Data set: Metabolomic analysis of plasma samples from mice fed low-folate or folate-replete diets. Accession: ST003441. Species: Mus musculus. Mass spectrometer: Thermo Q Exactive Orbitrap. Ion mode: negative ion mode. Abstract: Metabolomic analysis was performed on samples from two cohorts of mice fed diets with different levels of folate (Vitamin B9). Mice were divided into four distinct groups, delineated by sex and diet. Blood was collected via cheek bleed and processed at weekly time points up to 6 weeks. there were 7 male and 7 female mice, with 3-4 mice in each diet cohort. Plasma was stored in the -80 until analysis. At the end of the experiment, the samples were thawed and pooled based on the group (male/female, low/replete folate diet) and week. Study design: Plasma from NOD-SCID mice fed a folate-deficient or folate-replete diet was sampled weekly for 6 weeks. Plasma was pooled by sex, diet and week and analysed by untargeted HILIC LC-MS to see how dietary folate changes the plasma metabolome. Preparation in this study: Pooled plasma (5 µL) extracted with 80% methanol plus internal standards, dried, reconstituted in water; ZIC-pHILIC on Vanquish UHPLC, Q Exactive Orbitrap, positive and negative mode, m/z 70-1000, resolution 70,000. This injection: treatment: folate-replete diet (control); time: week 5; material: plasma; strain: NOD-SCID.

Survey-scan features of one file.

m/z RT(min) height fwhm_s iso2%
286.971 7.76 1.3e5 12 -
119.035 7.76 1.0e5 15 -
354.084 7.76 5.8e4 15 -
155.002 7.76 4.6e4 14 -
179.036 7.76 3.5e4 24 -
310.903 7.78 1.1e5 72 -
966.801 7.78 6.3e4 31 -
413.137 7.78 5.5e4 19 -
391.093 7.78 4.7e4 20 -
253.020 7.78 4.3e4 17 -
330.998 7.78 4.0e4 13 -
207.997 7.78 3.7e4 13 -
313.932 7.78 3.0e4 78 -
93.019 7.78 2.6e4 39 -
869.720 7.80 7.2e4 31 -
304.982 7.80 4.8e4 13 -
219.172 7.80 4.2e4 74 -
370.870 7.80 3.9e4 70 -
293.892 7.80 3.8e4 59 -
876.922 7.80 3.6e4 7 -
116.960 7.82 3.9e4 154 -
869.819 7.83 6.2e4 12 -
88.041 7.83 3.5e4 121 -
246.099 7.85 1.1e5 12 -
289.105 7.85 8.7e4 24 -
324.073 7.87 1.4e5 15 -
869.618 7.87 5.0e4 13 -
341.173 7.87 4.9e4 11 -
159.078 7.87 3.2e4 10 -
216.088 7.89 6.2e4 13 -
184.062 7.89 5.0e4 141 -
190.036 7.89 3.6e4 50 -
343.065 7.89 3.0e4 29 -
197.083 7.89 2.8e4 19 -
114.902 7.89 2.6e4 38 -
101.025 7.91 2.2e5 19 -
246.982 7.91 3.3e4 11 -
86.025 7.91 2.9e4 141 -
174.041 7.91 2.7e4 10 -
222.099 7.93 1.1e5 13 -
216.100 7.93 8.2e4 15 -
511.196 7.93 3.5e4 14 -
327.161 7.93 3.2e4 11 -
290.069 7.95 4.6e4 11 -
141.017 7.95 3.6e4 11 -
158.119 7.95 3.2e4 13 -
205.072 7.95 2.6e4 31 -
360.124 7.97 1.1e5 32 -
283.069 7.97 2.9e4 11 -
173.958 7.99 2.2e5 89 -
174.955 7.99 1.4e5 90 -
167.014 7.99 5.4e4 12 -
229.049 7.99 4.8e4 10 -
380.864 7.99 3.9e4 37 -
299.069 7.99 3.8e4 12 -
118.051 7.99 2.8e4 27 -
242.115 8.01 2.4e5 17 -
155.947 8.01 1.1e5 91 -
225.089 8.01 6.4e4 13 -
148.992 8.01 3.8e4 14 -
271.050 8.01 3.8e4 7 -
330.048 8.01 3.2e4 27 -
313.069 8.03 2.1e5 12 -
343.116 8.03 1.1e5 13 -
156.944 8.03 7.6e4 59 -
206.031 8.03 4.6e4 30 -
416.081 8.03 3.9e4 17 -
202.084 8.03 3.8e4 11 -
325.186 8.03 2.6e4 15 -
282.034 8.05 8.5e4 13 -
306.103 8.05 3.4e4 6 -
132.067 8.05 3.3e4 17 -
473.240 8.05 2.7e4 8 -
429.153 8.05 2.6e4 55 -
283.030 8.07 2.8e5 15 -
367.106 8.07 2.6e5 11 -
132.031 8.07 2.0e5 12 -
360.012 8.07 1.4e5 14 -
438.986 8.07 1.1e5 14 -
71.014 8.07 7.8e4 18 -
251.078 8.07 5.5e4 12 -
137.987 8.07 5.2e4 14 -
239.104 8.07 4.7e4 12 -
516.963 8.07 3.4e4 14 -
174.963 8.07 3.0e4 42 -
250.037 8.07 3.0e4 36 -
301.105 8.09 1.6e5 12 -
217.031 8.09 5.1e4 15 -
140.979 8.09 5.0e4 40 -
114.020 8.09 4.7e4 18 -
125.025 8.09 2.8e4 27 -
437.989 8.09 2.6e4 14 -
215.033 8.11 1.2e5 15 -
134.974 8.11 6.5e4 40 -
366.110 8.11 6.0e4 11 -
204.031 8.11 5.6e4 20 -
153.017 8.11 3.9e4 14 -
396.168 8.11 3.5e4 81 -
292.768 8.11 3.3e4 32 -
253.094 8.11 2.9e4 10 -
187.867 8.11 2.8e4 37 -
358.881 8.13 9.0e4 42 -
201.125 8.13 3.7e4 13 -
342.121 8.13 3.0e4 10 -
272.019 8.13 2.8e4 32 -
276.056 8.13 2.7e4 7 -
420.856 8.13 2.6e4 15 -
323.080 8.15 2.4e5 10 -
322.084 8.15 5.3e4 10 -
146.083 8.15 5.0e4 26 -
290.030 8.15 3.8e4 34 -
347.060 8.15 3.3e4 7 -
315.094 8.15 3.3e4 8 -
180.959 8.15 3.0e4 32 -
140.072 8.17 1.3e5 136 -
194.940 8.17 1.2e5 39 -
203.093 8.17 9.3e4 12 -
327.058 8.17 9.1e4 11 -
204.914 8.17 7.0e4 37 -
195.076 8.17 4.7e4 11 -
206.951 8.17 3.9e4 28 -
317.982 8.17 2.8e4 7 -
355.099 8.17 2.7e4 40 -
102.056 8.19 1.1e5 18 -
386.974 8.19 9.0e4 11 -
90.972 8.19 7.7e4 88 -
188.940 8.19 7.7e4 39 -
344.103 8.19 6.7e4 8 -
175.062 8.19 5.8e4 18 -
308.996 8.19 5.4e4 12 -
415.982 8.19 4.6e4 9 -
172.955 8.19 4.2e4 11 -
338.005 8.21 1.8e5 9 -
320.896 8.21 6.9e4 36 -
234.933 8.21 3.6e4 30 -
470.010 8.21 3.3e4 46 -
166.035 8.21 3.2e4 9 -
140.966 8.21 2.7e4 24 -
287.053 8.23 2.6e5 12 -
162.961 8.23 1.3e5 37 -
111.020 8.23 1.2e5 15 -
264.920 8.23 6.4e4 8 -
186.021 8.23 5.1e4 11 -
156.956 8.23 4.6e4 34 -
297.918 8.23 3.8e4 20 -
222.916 8.23 3.3e4 30 -
175.025 8.23 2.6e4 18 -
185.869 8.23 2.6e4 7 -
99.020 8.23 2.6e4 14 -
167.016 8.25 1.4e5 11 -
167.028 8.25 1.1e5 13 -
266.918 8.25 4.6e4 7 -
400.954 8.25 3.9e4 9 -
244.906 8.25 3.5e4 34 -
371.067 8.25 3.1e4 68 -
172.143 8.25 2.7e4 20 -
252.985 8.25 2.7e4 6 -
167.012 8.27 7.3e4 14 -
396.972 8.27 5.2e4 7 -
152.996 8.27 5.2e4 11 -
255.954 8.27 3.3e4 7 -
444.961 8.27 3.2e4 9 -
359.049 8.29 8.3e4 12 -
254.016 8.29 7.3e4 59 -
228.932 8.29 7.1e4 37 -
338.052 8.29 6.7e4 11 -
312.012 8.29 6.1e4 34 -
514.191 8.29 5.9e4 9 -
139.027 8.29 3.8e4 7 -
340.987 8.29 3.6e4 7 -
287.126 8.29 3.4e4 14 -
850.737 8.29 3.1e4 14 -
390.983 8.29 2.9e4 37 -
209.031 8.29 2.9e4 17 -
194.083 8.29 2.8e4 44 -
867.565 8.29 2.8e4 15 -
74.994 8.29 2.5e4 40 -
357.033 8.31 1.8e5 8 -
182.033 8.31 1.6e5 11 -
195.052 8.31 1.5e5 11 -
173.082 8.31 1.3e5 9 -
124.015 8.31 9.3e4 12 -
378.110 8.31 5.8e4 11 -
359.100 8.31 5.8e4 12 -
165.006 8.31 5.4e4 11 -
307.036 8.31 3.6e4 11 -
378.048 8.31 3.6e4 8 -
448.933 8.31 3.5e4 8 -
94.978 8.31 3.5e4 154 -
331.054 8.31 3.3e4 8 -
356.066 8.31 3.1e4 9 -
131.072 8.31 2.9e4 33 -
279.164 8.31 2.6e4 26 -
249.783 8.33 7.5e4 6 -
806.928 8.33 6.5e4 14 -
183.016 8.33 4.1e4 12 -
739.933 8.33 4.0e4 11 -
204.978 8.33 4.0e4 11 -
398.874 8.33 3.4e4 36 -
400.092 8.33 3.3e4 8 -
